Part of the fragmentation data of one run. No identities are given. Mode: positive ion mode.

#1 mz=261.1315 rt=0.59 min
[261.1299, 100], [137.0470, 20], [250.8867, 13], [136.9355, 13], [143.9611, 12], [252.8931, 12], [153.0339, 11], [156.0113, 11], [217.1033, 11], [129.1030, 11], [154.0413, 11], [204.9202, 11], [144.0422, 11], [116.9957, 10], [102.0535, 10], [134.0540, 10], [145.0148, 10], [186.1056, 10], [177.9586, 10], [212.8915, 10], [164.9931, 10], [205.9250, 10], [217.9884, 10], [199.0323, 10], [181.0666, 9], [142.9279, 9], [223.0507, 9], [103.0499, 9]

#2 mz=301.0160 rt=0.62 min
[186.0906, 100], [185.0823, 60], [221.0593, 54], [108.0684, 23], [223.0560, 19], [107.0594, 14], [204.0318, 13], [187.0946, 13], [222.0621, 10], [206.0318, 7], [109.0705, 5], [219.0475, 5], [205.0377, 4], [159.0774, 4], [144.9239, 4], [161.0946, 4], [170.0701, 3], [180.0298, 3]

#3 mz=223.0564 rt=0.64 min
[108.0668, 100], [185.0832, 90], [186.0882, 88], [107.0587, 29], [223.0547, 28], [169.0660, 27], [159.0787, 22], [97.9655, 20], [221.0653, 15], [187.0991, 15], [113.9690, 14], [104.0593, 14], [170.0795, 14], [152.9479, 13], [136.9532, 13], [143.9661, 12], [205.9352, 12], [155.9691, 12], [163.9794, 12], [191.0406, 12], [133.0524, 12], [132.0775, 12], [178.9278, 12], [160.0669, 11], [133.9297, 11], [180.9997, 11], [129.0047, 11], [132.0515, 11]

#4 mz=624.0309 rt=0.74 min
[622.0301, 100], [540.0069, 15], [477.9883, 6], [558.0162, 6], [475.9954, 4], [455.9862, 3], [393.9699, 3], [415.9733, 3]

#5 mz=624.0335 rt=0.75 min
[622.0289, 100], [540.0040, 16], [477.9878, 8], [558.0157, 5], [475.9932, 5], [393.9692, 5], [455.9853, 4], [415.9708, 4], [351.9608, 3], [413.9768, 3], [624.0367, 3]

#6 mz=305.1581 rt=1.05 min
[305.1570, 100], [142.0329, 30], [162.0224, 23], [170.0261, 19], [144.0135, 16], [156.0932, 13], [185.0791, 13], [110.0718, 13], [116.0150, 12], [223.0524, 12], [185.0408, 12], [231.0477, 12], [109.1258, 11], [102.0554, 11], [171.1283, 10], [131.0472, 10], [222.0690, 10], [232.1060, 10], [111.0969, 9], [184.8764, 9], [117.0645, 9], [217.1000, 9], [265.0322, 9], [126.0260, 9], [152.0346, 9], [194.1315, 9], [148.0608, 9], [273.0483, 9]

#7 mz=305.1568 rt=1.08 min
[305.1575, 100], [233.0672, 16], [170.0241, 13], [231.0450, 13], [142.0316, 13], [162.0229, 12], [116.0170, 12], [114.0390, 10], [258.1420, 10], [173.0972, 9], [120.1014, 9], [147.1217, 9], [113.0371, 9], [131.0445, 9], [145.0699, 9], [132.0088, 9], [215.0402, 9], [105.0713, 8], [173.1340, 8], [109.0615, 8], [206.0647, 8], [185.0819, 8], [179.0545, 8], [181.0558, 8], [99.0576, 8], [125.0973, 8], [161.9650, 8], [187.0945, 8]

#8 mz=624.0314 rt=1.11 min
[622.0293, 100], [540.0055, 15], [477.9891, 7], [558.0178, 6], [475.9900, 5], [393.9703, 4], [455.9843, 4], [624.0308, 4]

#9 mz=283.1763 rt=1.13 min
[152.0558, 100], [135.0298, 15], [162.9493, 13], [145.8681, 12], [179.9263, 12], [179.9984, 12], [253.0229, 12], [132.0159, 11], [197.1077, 11], [137.0533, 10], [226.8609, 10], [241.0733, 10], [109.9436, 10], [122.1052, 10], [221.9212, 10], [128.0448, 10], [260.0299, 10], [110.0369, 9], [119.0494, 9], [137.1115, 9], [156.9461, 9], [196.0347, 9], [234.9830, 9], [143.0159, 9], [133.0685, 9], [136.0313, 9], [153.0469, 9], [120.0819, 9]

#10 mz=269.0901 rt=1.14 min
[137.0455, 100], [136.0647, 30], [138.0479, 15], [110.0366, 11], [107.0820, 10], [190.1242, 7], [194.9758, 7], [246.8759, 6], [98.9272, 6], [197.9682, 6], [105.0742, 5], [150.9680, 5], [184.0613, 5], [185.9972, 5], [191.9457, 5], [119.0364, 5], [225.1635, 5], [130.9299, 5], [212.8887, 5], [224.9071, 5], [110.0660, 5], [154.9308, 5], [97.9726, 4], [110.9840, 4], [172.9091, 4], [209.1293, 4], [254.1466, 4], [260.8672, 4]

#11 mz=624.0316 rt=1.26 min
[622.0290, 100], [540.0049, 12], [477.9894, 6], [558.0172, 5], [393.9697, 4], [475.9939, 4], [455.9856, 4], [413.9783, 3], [624.0340, 3], [415.9725, 3]

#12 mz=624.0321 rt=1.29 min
[622.0287, 100], [540.0047, 16], [477.9888, 7], [558.0170, 5], [393.9707, 5], [475.9925, 5], [455.9857, 4], [413.9776, 3], [331.9527, 3], [415.9714, 3]

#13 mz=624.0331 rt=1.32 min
[622.0289, 100], [540.0049, 13], [477.9875, 7], [558.0168, 5], [393.9706, 4], [455.9850, 4], [475.9932, 4]

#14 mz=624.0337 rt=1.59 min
[622.0289, 100], [540.0055, 14], [477.9894, 6], [558.0157, 5], [393.9704, 4], [475.9926, 3], [413.9756, 3]

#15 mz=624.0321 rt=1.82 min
[622.0296, 100], [540.0055, 17], [477.9889, 7], [558.0134, 6], [475.9917, 4], [393.9709, 4], [455.9856, 3], [331.9549, 3]

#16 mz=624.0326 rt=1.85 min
[622.0288, 100], [540.0050, 14], [477.9881, 6], [558.0156, 5], [393.9702, 5], [475.9921, 4]

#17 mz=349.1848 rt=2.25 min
[349.1834, 100], [327.1089, 10], [187.0015, 10], [282.1157, 10], [295.8709, 9], [189.0457, 9], [232.0274, 9], [203.0739, 9], [153.9919, 9], [113.0651, 8], [147.1120, 8], [310.3391, 8], [256.9363, 8], [130.0839, 8], [198.0604, 8], [272.9631, 8], [110.0311, 8], [170.9958, 8], [327.1770, 8], [220.1361, 8], [318.8852, 8], [152.0445, 7], [166.0851, 7], [185.0225, 7], [199.8801, 7], [228.1770, 7], [261.9083, 7], [286.0557, 7]

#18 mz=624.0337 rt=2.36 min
[622.0288, 100], [540.0054, 16], [477.9892, 7], [558.0165, 6], [393.9690, 4], [455.9836, 4], [475.9913, 4]

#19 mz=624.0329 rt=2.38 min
[622.0291, 100], [540.0065, 14], [477.9867, 6], [558.0156, 5], [393.9693, 5], [475.9940, 4], [455.9854, 4], [624.0365, 3], [413.9751, 3]

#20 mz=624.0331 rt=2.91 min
[622.0284, 100], [540.0049, 14], [477.9893, 6], [558.0168, 5], [475.9904, 5], [455.9860, 3], [624.0337, 3], [393.9700, 3], [415.9749, 3]

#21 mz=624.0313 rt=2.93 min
[622.0293, 100], [540.0045, 14], [477.9878, 6], [558.0137, 5], [393.9710, 4], [475.9937, 4], [624.0289, 3]

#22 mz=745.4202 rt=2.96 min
[745.4179, 100], [129.1033, 16], [705.9891, 15], [253.1678, 14], [211.1587, 13], [728.3787, 13], [399.2310, 12], [276.1083, 12], [562.6944, 12], [599.3593, 11], [507.1634, 11], [428.2315, 10], [147.0818, 10], [423.7024, 10], [616.3928, 10], [291.0969, 10], [531.2576, 10], [665.8277, 10], [370.1938, 10], [456.2728, 10], [595.1754, 10], [617.3726, 10], [558.0173, 10], [572.0834, 10], [667.9426, 10], [369.1313, 9], [399.9974, 9], [248.1375, 9]

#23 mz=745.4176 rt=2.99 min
[745.4114, 100], [383.2054, 24], [152.0552, 23], [243.1356, 19], [129.0814, 17], [158.1138, 17], [481.2845, 16], [617.3655, 15], [126.0506, 15], [701.4273, 15], [129.1093, 15], [170.0976, 15], [336.1616, 15], [717.5528, 15], [139.0501, 14], [565.9952, 14], [200.1190, 14], [253.1650, 14], [556.7410, 14], [230.1449, 14], [348.1735, 14], [705.0629, 14], [136.0660, 13], [388.0308, 13], [367.1444, 13], [439.1389, 13], [691.8249, 13], [145.0973, 13]

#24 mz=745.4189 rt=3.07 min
[745.4151, 100], [243.1341, 11], [617.3624, 10], [248.1278, 9], [173.1281, 8], [253.1644, 8], [147.0769, 7], [213.0830, 7], [481.2752, 6], [254.1675, 6], [705.9746, 6], [382.1946, 6], [463.2628, 6], [553.3412, 6], [685.2531, 6], [710.3878, 5], [557.3041, 5], [504.5036, 5], [702.4242, 5], [136.0691, 5], [372.0703, 5], [400.2380, 5], [170.0873, 5], [486.2570, 5], [728.3919, 5], [480.1682, 5], [582.3161, 5], [115.0888, 5]

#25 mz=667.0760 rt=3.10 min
[622.0296, 100], [129.1026, 30], [623.0325, 22], [173.1284, 18], [310.1323, 12], [110.0684, 11], [148.0630, 11], [112.0460, 11], [565.8013, 11], [227.1002, 11], [258.1469, 11], [558.0271, 11], [602.0521, 10], [174.1291, 10], [230.0755, 10], [130.0464, 10], [317.1446, 10], [287.1964, 9], [244.0898, 8], [101.0766, 8], [404.6902, 8], [564.9410, 8], [143.0823, 8], [242.1865, 8], [446.6686, 8], [392.2198, 8], [442.2601, 8], [179.1192, 7]

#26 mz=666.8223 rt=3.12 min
[622.0287, 100], [129.1051, 27], [623.0294, 22], [110.0718, 20], [136.0552, 12], [621.6995, 11], [616.6791, 11], [558.0204, 11], [276.1281, 10], [258.1497, 10], [564.8152, 10], [377.2142, 9], [497.2079, 9], [307.1153, 9], [428.9144, 9], [477.9741, 9], [583.3156, 9], [411.6578, 9], [97.0401, 9], [152.0540, 9], [203.1135, 8], [120.0721, 8], [453.6907, 8], [324.1102, 8], [385.9895, 8], [526.2026, 8], [602.3596, 8], [247.1508, 8]

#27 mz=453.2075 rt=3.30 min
[453.2055, 100], [110.0719, 38], [136.0746, 38], [169.0923, 35], [173.0910, 27], [141.0968, 26], [155.0829, 26], [102.0561, 26], [226.1150, 22], [168.1200, 21], [181.9663, 20], [241.1408, 20], [248.1455, 20], [347.6692, 20], [285.6959, 20], [160.0769, 20], [231.0836, 20], [196.1821, 19], [184.0773, 19], [326.0979, 19], [385.9036, 19], [333.8513, 19], [202.0921, 18], [212.0539, 18], [379.8519, 18], [195.0839, 18], [155.1187, 18], [157.0942, 18]

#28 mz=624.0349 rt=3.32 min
[622.0289, 100], [540.0062, 16], [477.9903, 7], [558.0164, 5], [393.9694, 5], [475.9919, 5], [455.9871, 4], [415.9723, 3], [624.0310, 3]

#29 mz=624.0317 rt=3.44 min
[622.0293, 100], [540.0059, 13], [558.0150, 5], [477.9886, 5], [393.9704, 4]

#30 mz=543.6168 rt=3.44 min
[284.1244, 100], [226.1577, 57], [213.0869, 46], [129.1029, 38], [201.1255, 28], [471.3307, 26], [185.0948, 22], [227.1580, 21], [145.0595, 21], [183.1129, 20], [187.0674, 20], [383.1910, 20], [306.1440, 18], [286.1358, 16], [303.1144, 16], [355.1655, 16], [116.0718, 15], [173.0546, 15], [215.1402, 15], [137.0787, 15], [171.1119, 14], [482.2172, 14], [326.1003, 14], [258.1459, 13], [155.0775, 13], [310.1804, 13], [497.2357, 13], [355.1968, 13]

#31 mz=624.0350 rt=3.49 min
[622.0287, 100], [540.0051, 13], [477.9889, 6], [558.0159, 4], [475.9931, 3], [455.9879, 3], [393.9701, 3]

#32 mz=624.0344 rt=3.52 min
[622.0297, 100], [540.0062, 16], [477.9895, 7], [558.0176, 5], [393.9725, 4], [455.9881, 4], [475.9920, 3], [331.9538, 3]

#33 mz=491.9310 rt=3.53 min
[244.1656, 100], [129.1014, 76], [147.1135, 40], [226.1525, 21], [245.1637, 19], [290.0952, 19], [370.1745, 19], [414.2344, 19], [396.2231, 19], [357.2469, 18], [153.0998, 18], [283.1405, 18], [175.0720, 17], [145.0642, 16], [186.1253, 16], [243.1603, 15], [240.1359, 15], [388.1805, 14], [110.0692, 14], [483.2643, 14], [272.0838, 14], [301.1466, 14], [215.1042, 13], [130.0875, 13], [337.1057, 13], [127.0896, 12], [132.0820, 12], [197.1601, 12]

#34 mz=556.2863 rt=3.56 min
[203.1006, 100], [130.0474, 76], [147.0744, 62], [231.1228, 54], [110.0688, 52], [231.0950, 52], [216.0919, 46], [140.0677, 41], [129.0989, 37], [159.0774, 31], [105.0639, 26], [209.1351, 25], [237.1240, 25], [204.1039, 22], [168.0655, 21], [186.1172, 19], [317.1656, 17], [101.0699, 17], [446.1619, 17], [217.1000, 17], [185.0863, 17], [225.1177, 17], [126.0541, 16], [268.1335, 16], [141.0670, 15], [440.2096, 15], [197.1257, 15], [124.0372, 15]

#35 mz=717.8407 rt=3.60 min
[129.0980, 100], [226.1110, 27], [213.0790, 23], [585.2390, 19], [244.1199, 15], [102.0511, 15], [130.0995, 14], [240.1267, 14], [215.1343, 14], [185.0860, 13], [120.0783, 13], [716.2698, 13], [243.1311, 13], [544.1683, 13], [209.0814, 12], [585.2295, 12], [314.1635, 12], [217.0826, 12], [313.1779, 12], [216.1308, 12], [387.1529, 12], [214.0869, 11], [344.1187, 11], [499.2193, 11], [258.1397, 11], [201.0814, 10], [139.0848, 10], [167.0737, 10]

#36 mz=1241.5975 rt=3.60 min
[1241.5931, 100], [129.0982, 69], [244.1209, 50], [355.1490, 25], [226.1133, 22], [373.1569, 19], [619.2827, 16], [130.0972, 14], [585.2255, 13], [386.1593, 13], [240.1199, 11], [313.1318, 11], [491.1919, 11], [1031.8412, 11], [1237.8824, 10], [1239.4089, 10], [1180.8010, 10], [313.1776, 9], [415.1656, 9], [201.0943, 9], [1238.7928, 9], [1102.2185, 8], [1102.5405, 8], [1181.3228, 8], [935.9190, 8], [356.1408, 8], [544.1688, 8], [1216.1050, 8]

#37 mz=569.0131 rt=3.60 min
[156.0072, 100], [285.0123, 82], [287.0081, 20], [108.0407, 12], [157.0107, 10], [286.0142, 9], [158.0039, 3]

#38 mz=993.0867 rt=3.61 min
[129.1004, 100], [226.1151, 26], [244.1241, 24], [313.1819, 16], [240.1283, 10], [213.0827, 9], [355.1516, 9], [187.0686, 9], [258.1045, 8], [544.1946, 8], [373.1650, 7], [217.0775, 6], [415.1588, 6], [130.1033, 6], [368.1881, 6], [183.1451, 5], [491.2003, 5], [216.1324, 5], [619.2914, 5], [831.3945, 5], [209.0876, 5], [245.1236, 5], [585.2343, 4], [826.4193, 4], [337.1453, 4], [102.0534, 4], [185.0895, 4], [993.0952, 4]

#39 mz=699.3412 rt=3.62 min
[316.1086, 100], [227.0623, 87], [143.1144, 70], [129.0993, 55], [258.1037, 38], [171.1110, 37], [245.0727, 34], [288.1099, 34], [189.0820, 32], [187.0670, 31], [199.0683, 29], [215.0985, 27], [387.1415, 27], [259.0905, 25], [286.0975, 23], [388.1438, 21], [187.1058, 20], [102.0525, 20], [241.0767, 19], [148.0587, 18], [559.2869, 16], [156.0135, 15], [240.1389, 15], [286.1393, 15], [157.0580, 15], [217.0788, 15], [242.1895, 15], [317.1126, 15]

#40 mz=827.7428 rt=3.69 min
[129.1012, 100], [226.1156, 33], [244.1241, 28], [213.0837, 20], [240.1318, 17], [185.0893, 17], [216.1309, 15], [716.2744, 10], [102.0541, 10], [227.1185, 10], [344.1263, 10], [187.0692, 10], [106.0468, 9], [258.1382, 9], [217.0786, 9], [373.1664, 9], [183.1475, 9], [656.3520, 8], [619.2874, 8], [130.1040, 7], [209.0922, 7], [159.0766, 7], [292.1106, 7], [313.1818, 7], [585.2506, 7], [415.1600, 7], [172.1064, 7], [240.0987, 7]

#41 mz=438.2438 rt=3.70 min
[110.0701, 100], [129.1002, 66], [171.1483, 55], [266.1540, 54], [228.1336, 45], [113.0683, 40], [186.0851, 36], [157.0963, 35], [136.0775, 33], [310.1659, 32], [257.1238, 29], [299.2037, 29], [181.1084, 26], [143.1185, 26], [240.0984, 25], [304.1732, 25], [212.0878, 24], [229.1333, 22], [173.1249, 21], [249.1542, 20], [171.1133, 20], [258.1185, 19], [136.0582, 19], [199.1417, 19], [396.2449, 19], [286.1590, 19], [155.0830, 18], [259.1452, 18]

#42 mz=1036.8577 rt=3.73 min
[316.1181, 100], [387.1542, 60], [288.1246, 40], [227.0705, 35], [486.2171, 34], [317.1269, 34], [159.0789, 33], [245.0812, 30], [258.1084, 28], [129.1025, 26], [204.0910, 26], [244.0954, 25], [244.1232, 24], [369.1441, 21], [298.1346, 21], [388.1568, 20], [262.1029, 19], [622.0457, 19], [308.1674, 19], [517.2086, 19], [242.1505, 18], [222.2428, 18], [756.9062, 18], [300.1664, 17], [498.2633, 17], [351.1202, 17], [389.1567, 17], [413.1858, 17]

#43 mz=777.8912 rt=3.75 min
[316.1169, 100], [227.0687, 88], [245.0817, 71], [133.0621, 47], [387.1555, 46], [288.1224, 43], [217.0855, 37], [187.0711, 37], [258.1136, 32], [129.1019, 31], [317.1187, 31], [143.1194, 28], [110.0695, 27], [244.0947, 26], [228.0712, 22], [102.0562, 22], [358.1632, 21], [331.1981, 21], [369.1359, 21], [130.0490, 19], [159.0780, 19], [355.1693, 18], [373.1415, 18], [155.0819, 18], [262.1057, 17], [189.0880, 17], [286.1465, 16], [713.9213, 16]

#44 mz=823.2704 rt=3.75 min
[129.1037, 100], [244.1324, 32], [226.1205, 31], [213.0884, 20], [102.0561, 17], [530.1942, 15], [569.2619, 13], [120.0814, 11], [185.0959, 11], [344.1299, 11], [327.2060, 11], [240.1373, 10], [230.1522, 9], [357.1776, 9], [719.4106, 9], [207.1132, 9], [591.3166, 9], [187.0737, 8], [209.0949, 8], [130.1053, 8], [187.1479, 7], [339.1690, 7], [757.3153, 7], [203.1020, 7], [557.2843, 7], [502.2000, 6], [379.1685, 6], [592.3111, 6]

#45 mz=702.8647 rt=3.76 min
[129.1037, 100], [244.1319, 25], [569.2596, 24], [226.1210, 23], [207.1159, 21], [120.0823, 20], [213.0906, 17], [102.0562, 16], [240.1381, 14], [230.1502, 14], [230.1161, 12], [187.0721, 11], [187.1472, 11], [316.1189, 10], [530.1964, 10], [344.1286, 10], [209.0961, 9], [130.1077, 9], [171.1139, 9], [199.1053, 9], [215.1431, 8], [200.1396, 8], [341.1853, 8], [159.0792, 8], [258.1095, 8], [401.1459, 8], [327.2049, 8], [185.0945, 7]

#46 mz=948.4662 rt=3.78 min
[316.1134, 100], [387.1509, 67], [227.0656, 29], [245.0776, 27], [288.1173, 25], [301.1505, 17], [317.1167, 15], [129.1056, 12], [388.1554, 12], [159.0773, 11], [187.0722, 10], [133.0625, 9], [258.1086, 8], [486.2209, 8], [369.1354, 8], [217.0812, 7], [286.1007, 7], [502.1757, 7], [298.1055, 6], [943.4160, 6], [228.0684, 6], [944.4224, 5], [143.1186, 5], [286.1439, 5], [700.3328, 5], [373.1328, 5], [289.1247, 5], [169.0995, 5]

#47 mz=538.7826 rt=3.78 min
[129.1023, 100], [110.0718, 54], [215.1327, 37], [136.0729, 35], [102.0567, 35], [201.0883, 34], [244.1291, 34], [355.1700, 31], [201.1196, 30], [270.1166, 30], [120.0788, 29], [225.1156, 28], [240.1420, 28], [186.1218, 27], [258.1467, 26], [226.1169, 26], [217.1264, 26], [235.1033, 26], [173.0980, 25], [260.1961, 25], [189.7980, 24], [385.7279, 24], [234.1304, 23], [351.1646, 23], [358.1978, 23], [391.1995, 23], [127.0806, 23], [486.2653, 23]

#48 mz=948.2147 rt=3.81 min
[316.1129, 100], [245.0793, 57], [387.1506, 57], [227.0651, 43], [317.1173, 31], [288.1167, 26], [301.1487, 22], [304.1084, 21], [204.0901, 19], [201.0832, 19], [289.1224, 18], [244.0994, 17], [199.0754, 17], [370.1419, 17], [298.1325, 17], [341.1323, 16], [440.2516, 15], [143.1169, 15], [171.1114, 15], [258.1080, 15], [388.1502, 15], [187.0679, 14], [129.1018, 14], [143.0823, 14], [169.0984, 14], [252.1035, 13], [186.0790, 13], [625.2630, 13]

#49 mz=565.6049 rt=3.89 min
[129.1032, 100], [213.0838, 49], [240.1330, 40], [185.0897, 38], [226.1208, 38], [120.0822, 37], [147.1141, 37], [201.0817, 35], [197.1294, 28], [355.1625, 28], [226.1257, 27], [130.0871, 25], [227.1152, 25], [169.1049, 24], [325.1902, 24], [214.1026, 23], [444.2229, 22], [130.1028, 22], [132.0751, 21], [519.2968, 21], [212.1456, 21], [228.1439, 21], [537.3008, 21], [201.1205, 20], [297.1805, 20], [298.1732, 20], [244.1281, 20], [337.1527, 20]

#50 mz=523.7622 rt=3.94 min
[129.1024, 100], [226.1556, 78], [343.2314, 69], [246.1842, 52], [187.1057, 51], [104.0534, 42], [247.0752, 38], [173.0539, 30], [145.0621, 25], [219.0796, 25], [110.0685, 24], [284.1266, 24], [136.0733, 24], [210.0926, 24], [159.1214, 23], [244.1647, 22], [227.1597, 22], [344.2373, 20], [101.0699, 20], [171.0705, 18], [181.1370, 17], [127.0525, 17], [201.1246, 17], [399.2505, 17], [212.1080, 16], [137.0782, 16], [169.0998, 16], [209.0986, 16]

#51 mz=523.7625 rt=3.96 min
[129.1021, 100], [343.2332, 75], [104.0515, 59], [215.1024, 54], [226.1541, 49], [127.0517, 37], [159.1101, 34], [284.1305, 30], [344.2460, 30], [136.0711, 30], [219.0823, 30], [229.1586, 29], [187.1087, 29], [246.1769, 28], [268.1674, 27], [121.0836, 27], [401.1237, 26], [120.0829, 26], [187.1454, 26], [442.3106, 25], [276.0951, 25], [247.0699, 24], [110.0704, 23], [181.1011, 23], [286.0752, 22], [304.1510, 22], [116.0719, 21], [199.1095, 21]

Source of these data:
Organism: Homo sapiens
Instrument: maXis
This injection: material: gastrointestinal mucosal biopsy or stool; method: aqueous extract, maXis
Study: Human dataset
